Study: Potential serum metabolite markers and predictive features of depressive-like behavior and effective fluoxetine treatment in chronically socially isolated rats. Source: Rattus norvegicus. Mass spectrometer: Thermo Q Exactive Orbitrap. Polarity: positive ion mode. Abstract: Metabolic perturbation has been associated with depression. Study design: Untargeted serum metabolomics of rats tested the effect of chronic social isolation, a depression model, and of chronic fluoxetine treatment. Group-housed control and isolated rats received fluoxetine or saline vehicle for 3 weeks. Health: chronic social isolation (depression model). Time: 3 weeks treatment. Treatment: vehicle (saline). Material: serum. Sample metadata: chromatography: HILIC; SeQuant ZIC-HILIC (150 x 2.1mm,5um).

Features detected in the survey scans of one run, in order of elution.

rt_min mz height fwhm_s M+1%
4.88 65.5582 5.2e4 13 -
4.88 199.1438 3.6e4 23 -
4.88 141.0098 2.0e4 20 -
4.93 240.1142 8.1e5 23 15
4.93 200.2004 2.7e5 17 8
4.93 218.2222 2.6e5 13 -
4.93 346.2576 2.5e5 17 20
4.93 216.2316 1.5e5 17 -
4.93 260.2215 8.8e4 17 -
4.93 125.1071 8.4e4 33 -
4.93 308.1166 8.0e4 23 -
4.93 262.2181 7.8e4 13 -
4.93 370.3306 6.7e4 30 -
4.93 83.0681 6.4e4 20 -
4.93 176.1642 6.2e4 13 -
4.93 233.0740 4.2e4 13 -
4.93 83.0482 3.5e4 50 -
4.93 147.0914 3.4e4 44 -
4.93 460.3988 2.7e4 17 -
4.93 296.1154 2.5e4 13 -
4.93 285.3336 2.3e4 27 -
4.93 175.1308 2.0e4 47 -
4.93 422.0965 2.0e4 27 -
4.93 377.2077 1.7e4 24 -
4.99 225.1227 1.9e5 24 -
4.99 219.2088 1.4e5 13 -
4.99 280.1536 1.0e5 17 -
4.99 423.2740 8.5e4 24 36
4.99 379.3232 8.4e4 17 -
4.99 243.1334 7.1e4 24 -
4.99 585.2691 6.7e4 20 48
4.99 141.0180 4.7e4 23 -
4.99 240.1944 4.4e4 23 -
4.99 99.0633 2.1e4 47 -
5.04 144.1381 1.6e6 17 9
5.04 334.2367 1.4e6 17 22
5.04 219.1738 4.6e5 17 14
5.04 149.1071 3.1e5 20 9
5.04 340.2503 5.5e4 13 -
5.04 115.0540 1.8e4 20 -
5.04 188.0917 1.6e4 17 -
5.10 177.0390 5.2e5 23 7
5.10 204.1379 5.1e5 13 13
5.10 194.0656 4.7e5 23 9
5.10 283.1103 3.5e5 17 -
5.10 325.0844 3.0e5 23 14
5.10 162.0546 1.8e5 23 -
5.10 291.0484 1.6e5 23 -
5.10 199.0209 1.1e5 23 -
5.10 129.0180 1.1e5 23 -
5.10 332.2787 9.0e4 20 -
5.10 173.0958 8.5e4 13 -
5.10 156.1381 8.2e4 17 -
5.10 347.0663 7.9e4 20 -
5.10 244.2630 7.2e4 23 -
5.10 328.3200 6.7e4 20 -
5.10 250.0375 6.1e4 20 -
5.10 180.1380 5.9e4 20 -
5.10 564.0634 5.3e4 17 -
5.10 95.0126 3.9e4 20 -
5.10 113.0232 3.6e4 17 -
5.10 111.0074 3.4e4 13 -
5.10 296.0039 3.2e4 23 -
5.10 110.0599 3.2e4 30 -
5.10 265.1104 3.0e4 24 -
5.10 442.2791 2.5e4 13 -
5.10 326.3044 2.1e4 20 -
5.10 83.0760 1.8e4 30 -
5.10 236.0932 1.7e4 24 -
5.10 198.1122 1.6e4 13 -
5.16 450.3777 1.6e5 27 27
5.16 252.1718 1.1e5 13 -
5.16 162.0580 1.0e5 64 -
5.16 216.1953 8.4e4 17 -
5.16 231.0970 5.7e4 13 -
5.16 180.1016 5.7e4 34 -
5.16 147.0761 4.4e4 17 -
5.16 390.2839 3.8e4 20 -
5.16 427.1159 3.0e4 13 -
5.16 85.0395 2.9e4 74 -
5.16 89.0708 2.5e4 47 -
5.16 226.0893 2.3e4 13 -
5.16 166.1224 1.6e4 34 -
5.21 130.0497 1.1e6 20 6
5.21 211.0685 9.2e5 20 7
5.21 229.1178 6.9e5 20 11
5.21 247.1282 4.3e5 20 12
5.21 129.0656 4.2e5 20 -
5.21 168.0652 3.3e5 63 8
5.21 269.1101 2.0e5 20 -
5.21 288.2526 1.8e5 27 15
5.21 172.0601 1.8e5 20 -
5.21 267.0968 1.8e5 20 -
5.21 247.0919 1.6e5 17 -
5.21 214.1797 1.5e5 13 -
5.21 120.0442 1.4e5 20 -
5.21 269.0737 9.6e4 17 -
5.21 285.2893 8.1e4 17 -
5.21 115.0500 4.9e4 17 -
5.21 403.1148 4.7e4 73 -
5.21 204.1953 4.3e4 13 -
5.21 302.2682 4.2e4 17 -
5.21 227.0424 4.0e4 13 -
5.21 412.1624 4.0e4 17 -
5.21 186.1486 3.5e4 13 -
5.21 169.0968 3.0e4 13 -
5.21 143.0813 2.3e4 24 -
5.21 319.1377 2.2e4 27 -
5.21 114.1276 2.1e4 27 -
5.21 208.0711 2.1e4 17 -
5.21 170.0809 1.9e4 20 -
5.21 145.0686 1.9e4 57 -
5.21 138.0660 1.9e4 17 -
5.21 212.1277 1.7e4 20 -
5.21 277.2002 1.6e4 34 -
5.27 350.2892 3.8e5 17 19
5.27 150.0547 3.3e5 67 10
5.27 171.0761 2.9e5 20 11
5.27 253.1176 2.6e5 20 12
5.27 148.1118 2.0e5 20 17
5.27 406.3518 1.8e5 17 -
5.27 395.1439 1.1e5 23 20
5.27 271.1282 1.1e5 20 -
5.27 560.4298 1.0e5 20 43
5.27 228.1953 1.0e5 47 15
5.27 230.2110 9.6e4 13 -
5.27 148.0424 8.9e4 93 -
5.27 187.1074 8.0e4 20 -
5.27 190.1071 6.0e4 13 -
5.27 184.0600 5.7e4 44 -
5.27 154.0860 4.8e4 17 -
5.27 414.1302 4.1e4 70 -
5.27 238.1113 3.9e4 43 -
5.27 267.1712 3.8e4 60 -
5.27 289.0786 3.4e4 13 -
5.27 233.0504 3.4e4 13 -
5.27 526.2639 3.2e4 13 -
5.27 284.1308 2.4e4 13 -
5.27 420.3310 1.9e4 37 -
5.32 377.1446 8.4e5 20 17
5.32 118.0860 6.0e5 64 -
5.32 318.2267 3.6e5 17 17
5.32 137.1071 3.4e5 20 8
5.32 124.1119 2.3e5 20 -
5.32 138.0911 1.5e5 37 -
5.32 399.1259 8.6e4 27 -
5.32 188.1278 8.4e4 20 -
5.32 384.3462 5.8e4 67 -
5.32 338.3409 4.7e4 57 -
5.32 230.0454 4.3e4 17 -
5.32 540.4975 3.7e4 13 -
5.32 876.5558 3.5e4 91 -
5.32 130.0609 3.3e4 104 -
5.32 123.0803 3.2e4 47 -
5.32 156.0653 3.2e4 13 -
5.32 252.1951 3.2e4 44 -
5.32 124.0967 3.1e4 17 -
5.32 122.0598 3.0e4 57 -
5.32 239.0965 2.9e4 50 -
5.32 182.0810 2.1e4 27 -
5.32 192.1379 2.1e4 23 -
5.32 100.0789 1.9e4 37 -
5.38 183.0683 3.4e5 17 -
5.38 208.0640 1.4e5 30 -
5.38 538.4824 8.9e4 13 36
5.38 494.4044 5.1e4 13 -
5.38 152.0703 4.5e4 124 -
5.38 162.0758 3.9e4 77 -
5.44 158.1173 1.6e5 20 -
5.44 582.2896 1.1e5 20 28
5.44 526.4819 4.8e4 13 -
5.44 111.0551 4.5e4 77 -
5.44 165.0578 3.2e4 17 -
5.49 378.3205 4.1e5 17 25
5.49 234.2059 4.0e5 20 14
5.49 512.4667 3.9e5 17 40
5.49 510.4509 2.1e5 17 39
5.49 317.9704 1.7e5 20 -
5.49 394.1699 1.6e5 17 -
5.49 315.9727 1.3e5 20 -
5.49 550.3916 9.5e4 24 35
5.49 254.1106 9.2e4 24 -
5.49 498.4505 6.9e4 13 -
5.49 127.0864 6.9e4 17 -
5.49 293.1122 5.6e4 13 -
5.49 196.1693 5.4e4 13 -
5.49 160.1330 5.3e4 17 -
5.49 122.0268 5.2e4 117 -
5.49 165.0908 4.9e4 33 -
5.49 319.9680 3.6e4 13 -
5.49 230.0114 3.4e4 17 -
5.49 223.1438 3.2e4 17 -
5.49 120.0654 3.1e4 104 -
5.49 207.1124 2.9e4 27 -
5.49 191.0447 2.9e4 17 -
5.49 164.1067 2.2e4 60 -
5.49 124.0585 1.8e4 57 -
5.55 113.0344 1.2e6 17 6
5.55 270.2057 7.3e5 13 17
5.55 232.1287 6.4e5 17 10
5.55 245.0762 6.3e5 17 11
5.55 329.1269 3.7e5 27 12
5.55 281.1060 3.1e5 20 11
5.55 215.1023 2.2e5 20 -
5.55 489.1452 1.8e5 17 -
5.55 180.0652 1.8e5 17 -
5.55 267.0581 1.5e5 20 -
5.55 225.0059 1.2e5 20 -
5.55 484.4353 1.2e5 13 -
5.55 145.0493 1.1e5 23 -
5.55 139.0864 1.0e5 30 -
5.55 173.0918 9.8e4 20 -
5.55 242.0321 9.5e4 20 -
5.55 257.1124 4.7e4 33 -
5.55 258.2059 4.6e4 27 -
5.55 100.0392 4.5e4 80 -
5.55 627.5327 4.4e4 67 50
5.55 154.0608 4.1e4 13 -
5.55 503.1277 4.0e4 13 -
5.55 508.4345 3.8e4 13 -
5.55 258.1066 3.1e4 27 -
5.55 202.1071 1.8e4 17 -
5.60 278.2319 2.9e5 13 -
5.60 585.2695 1.9e5 13 35
5.60 294.1266 1.7e5 20 13
5.60 320.0345 9.9e4 17 -
5.60 256.1093 8.9e4 27 -
5.60 482.4195 5.8e4 13 -
5.60 290.2318 3.7e4 20 -
5.60 172.0424 2.7e4 20 -
5.66 162.0547 8.8e5 20 10
5.66 233.1126 3.7e5 17 9
5.66 456.4038 2.2e5 13 32
5.66 170.1172 2.1e5 17 -
5.66 416.1096 8.3e4 20 -
5.66 126.0217 6.7e4 17 -
5.66 263.9931 5.5e4 17 -
5.66 184.0365 5.2e4 17 -
5.66 222.1846 5.0e4 13 -
5.66 250.0374 5.0e4 20 -
5.66 538.2796 4.9e4 20 -
5.66 182.0479 4.8e4 13 -
5.66 474.3568 3.9e4 13 -
5.66 280.0477 3.7e4 13 -
5.66 418.1064 2.9e4 13 -
5.66 294.2267 2.8e4 67 -
5.66 256.2264 2.8e4 17 -
5.66 119.0602 2.5e4 50 -
5.66 172.9560 2.4e4 20 -
5.66 221.1281 1.8e4 23 -
5.66 94.0651 1.8e4 23 -
5.71 60.0446 6.5e5 64 -
5.71 111.0914 5.0e5 17 -
5.71 454.3881 4.0e5 17 29
5.71 450.3568 1.9e5 20 27
5.71 310.1304 1.3e5 23 -
5.71 442.3876 1.2e5 17 -
5.71 350.2890 5.4e4 13 -
5.71 294.1366 4.8e4 13 -
5.71 376.3410 3.7e4 17 -
5.71 260.2213 3.6e4 13 -
5.71 126.0547 3.2e4 30 -
5.71 226.1797 2.9e4 40 -
5.71 394.3152 2.6e4 20 -
5.71 206.0842 2.4e4 33 -
5.77 144.9819 1.4e6 27 -
5.77 187.0862 7.4e5 13 9
5.77 533.3243 6.1e5 20 29
5.77 452.3723 4.2e5 17 33
5.77 118.0649 2.6e5 27 -
5.77 123.0914 2.6e5 13 -
5.77 480.2765 1.3e5 17 -
5.77 350.1198 1.2e5 17 -
5.77 445.2868 1.1e5 17 -
5.77 516.2975 1.1e5 20 32
5.77 446.3249 8.7e4 13 34
5.77 334.2941 7.6e4 17 -
5.77 246.2057 7.5e4 13 -
5.77 498.2868 6.7e4 20 -
5.77 152.1067 6.2e4 17 -
5.77 135.0914 5.6e4 23 -
5.77 440.3718 5.5e4 17 -
5.77 422.3461 5.0e4 10 -
5.77 151.0960 4.4e4 104 -
5.77 302.1745 4.1e4 51 -
5.77 61.0414 3.0e4 43 -
5.77 445.7883 2.7e4 23 -
5.77 277.1469 2.6e4 13 -
5.77 177.0655 2.0e4 70 -
5.77 94.0619 1.9e4 33 -
5.82 182.1536 1.2e6 13 -
5.82 191.0770 8.6e5 13 -
5.82 102.0660 8.2e5 13 -
5.82 88.0391 7.6e5 91 -
5.82 342.3357 7.0e5 13 22
5.82 414.3566 6.2e5 13 -
5.82 116.0704 6.2e5 30 -
5.82 74.0963 5.6e5 80 6
5.82 120.0806 4.3e5 30 -
5.82 338.1652 4.0e5 17 -
5.82 370.3670 3.4e5 13 34
5.82 366.3356 3.4e5 13 25
5.82 210.0756 3.1e5 17 12
5.82 213.0589 2.9e5 17 -
5.82 200.1641 2.7e5 33 13
5.82 127.0499 2.4e5 17 -
5.82 368.3514 1.8e5 13 -
5.82 412.3409 1.4e5 13 -
5.82 271.2091 1.2e5 13 -
5.82 208.0964 1.0e5 17 -
5.82 212.1487 6.6e4 23 -
5.82 202.1432 6.4e4 17 -
5.82 129.1384 5.5e4 17 -
5.82 162.0910 4.6e4 27 -
5.82 298.3460 4.6e4 33 -
5.82 157.0757 3.9e4 20 -
5.82 124.0755 3.7e4 127 -
5.82 147.9834 3.4e4 117 -
5.82 96.0573 3.0e4 67 -
5.82 326.3775 2.8e4 43 -
5.82 168.1227 2.7e4 60 -
5.82 196.1328 2.6e4 77 -
5.82 209.1379 2.6e4 73 -
5.82 285.3339 2.5e4 27 -
5.82 251.1847 2.4e4 70 -
5.82 97.0394 2.4e4 73 -
5.82 136.0213 2.3e4 64 -
5.88 422.3252 2.0e5 17 -
5.88 300.2888 1.8e5 13 -
5.88 348.3097 1.2e5 23 -
5.88 85.0274 7.2e4 30 -
5.88 85.0264 4.8e4 23 -
5.88 131.0894 3.4e4 110 -
5.94 531.3087 5.9e5 17 26
5.94 514.2822 3.7e5 13 30
5.94 496.2717 5.7e4 13 -
5.94 109.0714 3.4e4 67 -
5.94 103.0532 3.2e4 20 -
5.99 147.0914 1.5e6 14 8
5.99 181.0790 6.7e5 14 7
5.99 386.3254 4.6e5 17 23
5.99 63.2740 4.3e5 14 -
5.99 505.1927 4.2e5 14 -
5.99 396.3099 4.1e5 17 23
5.99 122.0962 2.2e5 34 -
5.99 132.0680 2.2e5 14 -
5.99 394.2942 2.1e5 17 18
5.99 235.0891 2.0e5 20 -
5.99 164.0525 1.9e5 14 -
5.99 171.0913 1.4e5 14 -
5.99 88.1118 1.3e5 24 -
5.99 165.0467 1.1e5 14 -
5.99 355.3674 1.0e5 14 -
5.99 455.2666 8.5e4 14 -
5.99 384.3099 5.3e4 20 -
5.99 83.0729 4.0e4 44 -
5.99 132.0659 3.9e4 13 -
5.99 226.0116 3.7e4 40 -
5.99 121.0839 3.6e4 34 -
5.99 455.2835 3.5e4 14 -
5.99 124.0999 3.3e4 137 -
5.99 158.1538 2.1e4 14 -
6.05 219.0971 1.2e6 14 10
6.05 102.0660 9.7e5 30 -
6.05 190.0495 7.4e5 17 9
6.05 492.1852 6.6e5 14 -
6.05 74.0963 5.4e5 27 6
6.05 271.0916 4.3e5 14 -
6.05 303.0703 2.7e5 20 -
6.05 130.0497 2.6e5 17 -
6.05 118.1224 2.6e5 17 -
6.05 427.1159 1.6e5 17 -
6.05 127.0387 1.5e5 24 -
6.05 184.0601 1.2e5 14 -
6.05 154.1223 8.8e4 14 -
6.05 146.1173 7.3e4 20 -
6.05 185.0707 5.8e4 24 -
6.05 202.0707 4.2e4 27 -
6.05 80.0367 2.8e4 37 -
6.05 87.0997 2.7e4 34 -
6.05 300.1676 2.7e4 30 -
6.05 122.0842 2.5e4 114 -
6.05 178.1222 2.4e4 90 -
6.10 368.2785 8.3e5 14 24
6.10 301.1711 6.8e5 24 -
6.10 219.1739 6.7e5 14 -
6.10 272.2577 5.1e5 20 -
6.10 276.1434 4.6e5 24 -
6.10 316.1357 3.3e5 27 -
6.10 174.1122 2.9e5 24 -
6.10 466.1742 1.3e5 14 -
6.10 258.1328 1.1e5 30 -
6.10 167.1176 9.5e4 24 -
6.10 230.1383 7.5e4 44 -
6.10 325.0521 6.2e4 14 -
6.10 165.1383 5.5e4 20 -
6.10 73.5372 4.5e4 34 -
6.10 222.1485 3.4e4 44 -
6.10 248.1486 3.1e4 40 -
6.16 288.2526 4.7e5 10 -
